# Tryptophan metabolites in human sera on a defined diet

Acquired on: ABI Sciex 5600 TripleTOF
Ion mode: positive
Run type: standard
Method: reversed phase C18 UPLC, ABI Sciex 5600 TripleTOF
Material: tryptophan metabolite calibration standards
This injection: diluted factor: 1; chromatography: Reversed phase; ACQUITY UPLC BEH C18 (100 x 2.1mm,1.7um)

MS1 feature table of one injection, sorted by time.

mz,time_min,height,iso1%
145.049,2.88,5.6e1,-
237.965,2.88,5.3e1,-
69.038,2.88,5.0e1,-
55.057,2.88,4.3e1,-
185.176,2.88,4.0e1,-
130.097,2.92,1.9e2,-
170.110,2.92,1.6e2,-
158.018,2.92,1.5e2,-
113.117,2.92,1.4e2,-
146.946,2.92,1.3e2,-
153.144,2.92,1.2e2,-
113.142,2.92,1.2e2,-
209.962,2.92,1.1e2,-
74.943,2.92,8.7e1,-
83.067,2.92,8.2e1,-
81.943,2.92,8.2e1,-
156.119,2.92,8.2e1,-
187.980,2.92,6.2e1,-
260.917,2.95,1.1e2,-
230.129,2.95,8.4e1,-
123.091,2.99,4.8e1,-
130.171,3.03,2.2e2,-
137.081,3.03,6.6e1,-
107.058,3.03,4.6e1,-
56.945,3.03,4.2e1,-
160.112,3.07,2.3e2,-
172.997,3.07,2.1e2,-
194.140,3.07,1.5e2,-
72.086,3.07,7.4e1,-
155.018,3.07,7.3e1,-
96.670,3.07,6.6e1,-
162.990,3.07,6.3e1,-
53.942,3.15,3.9e1,-
138.070,3.18,7.5e1,-
369.362,3.18,7.2e1,-
105.944,3.18,5.8e1,-
99.089,3.18,5.0e1,-
391.329,3.22,2.0e2,-
172.115,3.22,1.7e2,-
135.057,3.22,1.6e2,-
260.896,3.22,1.3e2,-
133.943,3.22,1.3e2,-
126.104,3.22,1.2e2,-
121.040,3.22,1.2e2,-
170.099,3.22,1.1e2,-
143.096,3.22,1.1e2,-
258.128,3.22,1.1e2,-
223.194,3.22,1.0e2,-
124.097,3.22,1.0e2,-
109.111,3.22,9.7e1,-
163.128,3.22,9.7e1,-
256.921,3.22,4.6e1,-
138.000,3.26,1.1e2,-
148.949,3.26,9.5e1,-
82.020,3.26,6.6e1,-
88.082,3.26,5.5e1,-
119.097,3.26,5.5e1,-
133.040,3.26,5.5e1,-
83.066,3.26,4.5e1,-
122.092,3.26,4.2e1,-
56.015,3.26,4.2e1,-
98.993,3.30,2.2e2,-
125.998,3.30,2.2e2,-
203.075,3.30,2.0e2,-
99.958,3.30,1.9e2,-
196.909,3.30,1.8e2,-
158.019,3.30,1.8e2,-
86.103,3.30,1.7e2,-
144.080,3.30,1.6e2,-
184.982,3.30,1.5e2,-
253.208,3.30,1.5e2,-
230.915,3.30,1.4e2,-
111.054,3.30,1.4e2,-
83.946,3.30,1.1e2,-
179.003,3.30,1.0e2,-
79.005,3.30,1.0e2,-
161.978,3.30,9.6e1,-
153.071,3.30,9.3e1,-
132.114,3.30,8.6e1,-
116.986,3.30,8.3e1,-
209.958,3.30,8.2e1,-
83.092,3.30,6.8e1,-
238.967,3.41,8.7e1,-
210.961,3.41,7.9e1,-
253.937,3.41,7.2e1,-
301.925,3.41,6.9e1,-
201.031,3.41,6.9e1,-
239.190,3.41,6.2e1,-
131.942,3.41,6.0e1,-
97.072,3.41,4.9e1,-
241.914,3.45,2.1e2,-
341.136,3.45,1.2e2,-
215.995,3.45,1.2e2,-
245.918,3.45,1.1e2,-
165.107,3.45,9.8e1,-
202.130,3.45,8.9e1,-
188.958,3.45,8.9e1,-
178.141,3.45,8.6e1,-
217.026,3.45,8.5e1,-
103.968,3.45,7.7e1,-
115.086,3.45,7.1e1,-
392.339,3.45,6.9e1,-
124.051,3.45,6.7e1,-
197.982,3.45,6.7e1,-
173.979,3.45,6.3e1,-
150.042,3.45,5.8e1,-
111.090,3.45,4.7e1,-
113.143,3.45,4.5e1,-
118.975,3.45,4.4e1,-
225.937,3.49,8.2e1,-
275.924,3.53,2.0e2,-
293.891,3.53,1.5e2,-
313.183,3.53,1.5e2,-
234.121,3.53,1.2e2,-
153.108,3.53,1.1e2,-
193.938,3.53,9.7e1,-
234.888,3.53,8.8e1,-
192.971,3.53,6.5e1,-
280.128,3.53,6.1e1,-
170.136,3.53,4.5e1,-
145.049,3.53,4.3e1,-
218.952,3.57,1.2e2,-
181.950,3.57,8.9e1,-
286.955,3.57,8.9e1,-
172.010,3.68,1.4e2,-
145.063,3.68,1.4e2,-
163.093,3.68,1.3e2,-
236.200,3.68,1.3e2,-
154.103,3.68,1.2e2,-
290.895,3.68,1.1e2,-
177.074,3.68,1.1e2,-
157.100,3.68,1.0e2,-
156.081,3.68,9.6e1,-
169.116,3.68,8.9e1,-
155.986,3.68,8.2e1,-
139.089,3.68,8.1e1,-
174.132,3.68,7.9e1,-
284.243,3.68,6.5e1,-
85.035,3.68,3.4e1,-
253.983,3.72,8.6e1,-
281.088,3.72,7.5e1,-
147.966,3.72,7.3e1,-
158.479,3.72,7.0e1,-
181.141,3.72,6.1e1,-
87.051,3.72,5.5e1,-
133.960,3.72,5.4e1,-
80.030,3.72,3.8e1,-
261.158,3.76,2.2e2,-
239.177,3.76,1.6e2,-
187.980,3.76,1.3e2,-
167.125,3.76,8.1e1,-
336.175,3.76,7.7e1,-
155.126,3.76,6.4e1,-
150.142,3.76,5.2e1,-
355.152,3.80,9.0e1,-
260.970,3.80,8.9e1,-
230.917,3.80,7.0e1,-
149.075,3.80,6.3e1,-
183.952,3.80,4.6e1,-
127.984,3.84,5.7e1,-
143.003,3.84,5.6e1,-
172.149,3.84,4.4e1,-
279.194,3.91,1.7e2,-
174.003,3.91,1.4e2,-
259.924,3.91,1.2e2,-
143.048,3.91,1.2e2,-
234.117,3.91,1.1e2,-
152.087,3.91,1.0e2,-
239.265,3.91,1.0e2,-
104.964,3.91,8.4e1,-
129.968,3.91,7.9e1,-
172.077,3.91,5.2e1,-
186.170,3.91,4.4e1,-
114.138,3.91,4.2e1,-
53.942,3.95,3.8e1,-
181.104,3.99,2.0e2,-
218.130,3.99,1.8e2,-
170.098,3.99,1.5e2,-
182.980,3.99,1.3e2,-
131.130,3.99,1.2e2,-
257.278,3.99,1.1e2,-
253.209,3.99,9.5e1,-
191.126,3.99,8.6e1,-
201.910,3.99,7.0e1,-
184.118,3.99,6.3e1,-
105.945,3.99,6.2e1,-
115.951,4.03,1.5e2,-
341.139,4.03,1.3e2,-
211.132,4.03,8.1e1,-
111.126,4.03,7.6e1,-
120.092,4.03,5.0e1,-
56.015,4.03,4.6e1,-
241.281,4.07,2.3e2,-
220.206,4.07,2.2e2,25
201.031,4.07,2.1e2,-
154.100,4.07,2.1e2,-
247.920,4.07,1.9e2,-
124.098,4.07,1.8e2,-
155.019,4.07,1.7e2,-
187.080,4.07,1.7e2,-
